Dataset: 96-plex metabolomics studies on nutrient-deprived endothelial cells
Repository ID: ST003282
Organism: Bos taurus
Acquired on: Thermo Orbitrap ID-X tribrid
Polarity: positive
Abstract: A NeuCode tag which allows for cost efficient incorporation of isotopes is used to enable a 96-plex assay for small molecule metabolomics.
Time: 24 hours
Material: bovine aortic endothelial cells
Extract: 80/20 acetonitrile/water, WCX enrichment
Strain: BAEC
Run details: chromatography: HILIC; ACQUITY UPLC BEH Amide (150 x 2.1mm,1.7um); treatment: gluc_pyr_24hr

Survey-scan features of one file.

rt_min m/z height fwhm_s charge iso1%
3.62 290.183 1.4e5 9 1 21
3.63 253.684 5.0e5 9 1 11
3.63 254.221 2.8e5 8 - -
3.63 255.226 1.2e5 6 - -
3.65 309.327 1.1e6 6 1 23
3.65 319.314 1.3e5 8 - -
3.65 283.332 4.1e5 5 - -
3.65 285.345 3.1e5 9 1 9
3.65 284.341 1.5e5 9 - -
3.65 286.254 1.4e5 17 1 21
3.66 255.693 7.4e5 20 2 39
3.66 257.706 1.9e5 6 - -
3.66 256.195 1.7e5 14 - -
3.66 249.197 1.2e5 6 - -
3.67 310.329 2.3e5 6 - -
3.67 315.355 1.7e5 16 - -
3.67 311.333 1.4e5 6 - -
3.67 283.333 4.5e5 6 1 32
3.67 286.260 2.1e5 8 1 15
3.67 292.296 1.4e5 5 - -
3.68 255.696 8.9e5 19 - -
3.68 256.700 6.7e5 16 2 18
3.68 256.702 4.9e5 13 2 25
3.68 258.271 3.6e5 9 - -
3.68 258.279 2.7e5 13 - -
3.68 258.194 2.1e5 5 - -
3.68 248.286 1.1e5 20 - -
3.68 257.201 1.1e5 9 - -
3.68 257.211 1.1e5 8 - -
3.70 318.244 9.7e5 11 - -
3.70 310.230 3.3e5 13 - -
3.70 313.213 1.1e5 9 - -
3.71 249.200 1.8e5 9 - -
3.71 255.185 1.2e5 17 - -
3.73 317.239 8.9e5 5 - -
3.73 316.230 2.5e5 8 - -
3.73 316.233 1.3e5 6 - -
3.73 318.265 1.2e5 5 - -
3.73 291.319 1.1e6 16 - -
3.73 284.327 3.3e5 6 - -
3.73 292.202 3.0e5 16 1 17
3.73 254.175 5.0e5 14 - -
3.73 259.277 3.3e5 17 - -
3.73 258.195 2.7e5 13 - -
3.73 258.214 1.7e5 11 1 13
3.75 315.356 3.6e5 6 - -
3.75 319.334 1.4e5 6 - -
3.76 259.360 5.0e5 5 - -
3.76 256.261 1.1e5 13 - -
3.78 285.334 3.9e5 13 1 19
3.79 248.284 4.4e5 20 - -
3.79 255.181 1.6e5 9 - -
3.80 318.246 2.1e5 6 - -
3.81 258.344 7.9e5 8 - -
3.81 257.347 1.9e5 8 - -
3.81 258.274 1.4e5 11 - -
3.81 257.338 1.3e5 8 - -
3.83 317.332 3.1e5 9 - -
3.83 317.335 1.5e5 9 - -
3.83 318.339 1.5e5 6 - -
3.83 317.287 1.2e5 9 - -
3.83 286.260 1.2e5 9 - -
3.83 283.277 1.1e5 9 - -
3.84 258.353 6.2e5 6 - -
3.84 249.287 4.6e5 19 - -
3.84 258.271 4.2e5 13 - -
3.84 257.265 3.4e5 14 - -
3.84 257.340 1.9e5 6 - -
3.84 254.248 1.5e5 14 1 22
3.86 319.372 2.3e5 5 - -
3.86 318.336 1.5e5 9 - -
3.86 253.684 3.4e5 11 1 11
3.86 250.293 2.3e5 8 - -
3.86 256.331 2.1e5 9 - -
3.86 250.272 1.3e5 5 - -
3.86 248.281 1.2e5 19 - -
3.88 318.269 1.7e5 11 - -
3.88 287.346 3.1e5 13 - -
4.08 292.324 2.9e5 13 - -
4.08 255.190 3.5e5 5 - -
4.08 255.249 3.0e5 6 1 24
4.08 254.688 2.6e5 8 - -
4.09 224.280 2.8e5 5 1 10
4.09 223.177 2.4e5 11 - -
4.09 231.247 1.1e5 5 - -
4.11 291.320 4.0e5 15 - -
4.11 293.330 1.8e5 11 - -
4.11 291.323 1.1e5 15 - -
4.11 253.684 9.0e5 20 - -
4.11 258.344 1.5e5 8 - -
4.12 221.667 2.9e5 17 - -
4.13 293.336 2.0e5 13 - -
4.13 290.255 1.9e5 18 - -
4.13 291.261 1.6e5 5 - -
4.13 293.333 1.5e5 15 - -
4.13 257.262 2.4e5 11 - -
4.16 259.321 7.1e5 14 - -
4.16 255.250 1.8e5 5 - -
4.19 290.258 1.1e6 18 - -
4.19 251.277 2.7e5 14 - -
4.19 251.279 1.8e5 13 - -
4.21 289.254 3.5e5 11 - -
4.21 289.296 1.2e5 11 - -
4.21 254.690 3.6e5 8 - -
4.21 254.185 2.5e5 20 - -
4.21 254.687 2.0e5 22 - -
4.24 284.286 2.9e5 9 - -
4.24 287.302 2.4e5 9 - -
4.24 257.706 3.3e5 8 - -
4.24 256.195 2.4e5 13 - -
4.26 251.243 4.0e5 9 - -
4.26 258.341 2.6e5 6 - -
4.30 231.292 1.8e5 11 - -
4.30 230.175 1.3e5 5 - -
4.32 290.330 2.6e5 8 - -
4.32 256.700 7.9e5 6 - -
4.32 255.336 1.7e5 5 - -
4.32 230.679 4.5e5 6 - -
4.32 228.667 1.4e5 13 2 27
4.34 292.328 2.2e5 6 - -
4.34 288.306 1.1e5 22 - -
4.34 257.706 4.1e5 17 - -
4.34 254.690 2.9e5 11 - -
4.34 258.341 2.7e5 20 - -
4.35 230.169 4.7e5 9 - -
4.35 229.159 3.0e5 13 - -
4.35 231.679 2.9e5 13 - -
4.35 230.683 2.6e5 13 - -
4.35 228.661 1.4e5 16 - -
4.38 228.666 1.8e5 6 1 10
4.38 231.180 1.4e5 11 - -
4.38 230.672 1.3e5 9 - -
4.39 286.305 4.3e5 13 - -
4.42 287.302 4.1e5 16 - -
4.42 256.702 5.2e5 6 2 19
4.42 248.281 1.6e5 6 - -
4.45 288.308 1.2e5 16 - -
4.47 292.332 1.8e5 11 - -
4.47 257.335 5.4e5 6 - -
4.50 255.325 4.3e5 8 - -
4.50 253.325 1.7e5 5 - -
4.51 230.679 2.0e5 8 - -
4.52 250.290 1.4e5 8 - -
4.55 292.327 2.3e5 9 - -
4.55 283.282 1.9e5 14 - -
4.58 287.302 4.7e5 6 - -
4.58 292.332 2.3e5 8 1 28
4.60 284.280 1.9e5 14 - -
4.60 252.315 9.5e5 9 - -
4.60 253.310 6.8e5 9 1 7
4.60 255.342 5.2e5 11 - -
4.60 249.296 3.9e5 9 1 20
4.60 253.328 3.9e5 8 - -
4.60 253.334 2.9e5 11 - -
4.60 250.302 2.2e5 9 - -
4.60 248.291 1.9e5 9 - -
4.60 257.343 1.8e5 11 - -
4.63 288.311 3.4e5 25 - -
4.63 257.334 1.1e6 9 - -
4.63 255.326 9.3e5 13 - -
4.63 248.284 5.9e5 6 - -
4.63 249.285 2.5e5 5 1 8
4.63 250.291 2.3e5 6 - -
4.63 253.331 1.4e5 9 - -
4.72 256.177 1.0e6 8 - -
4.72 251.315 4.1e5 8 - -
4.75 250.291 2.2e5 8 - -
4.78 253.325 4.5e5 8 - -
4.78 248.293 2.9e5 8 - -
4.80 254.316 6.1e5 8 - -
4.80 251.310 3.8e5 8 - -
4.80 250.303 2.6e5 8 - -
4.80 248.291 2.5e5 6 - -
4.80 250.292 1.8e5 5 - -
5.58 245.304 1.2e5 6 - -
5.83 243.288 9.7e5 3 - -
5.86 243.165 4.0e5 4 1 6
5.86 242.255 2.4e5 10 1 6
5.86 244.283 2.0e5 4 1 17
5.88 241.258 1.6e5 4 - -
5.90 244.268 1.5e5 9 - -
5.91 241.025 2.1e5 11 - -
5.91 243.199 1.7e5 5 - -
5.93 245.684 2.2e5 8 - -
5.93 241.258 1.2e5 5 1 26
5.97 241.025 1.8e5 8 - -
5.97 245.226 1.3e5 5 - -
6.00 243.280 6.8e5 3 - -
6.00 240.272 4.5e5 5 - -
6.02 245.226 1.7e5 4 - -
6.02 244.220 1.2e5 18 - -
6.04 241.281 2.2e5 5 - -
6.04 245.230 2.1e5 10 - -
6.04 244.248 1.2e5 17 - -
6.04 244.291 1.1e5 14 - -
6.05 241.270 4.3e5 7 - -
6.05 244.175 3.3e5 19 - -
6.07 240.273 5.2e5 9 1 24
6.14 244.287 4.9e5 4 1 9
6.14 241.283 2.6e5 7 - -
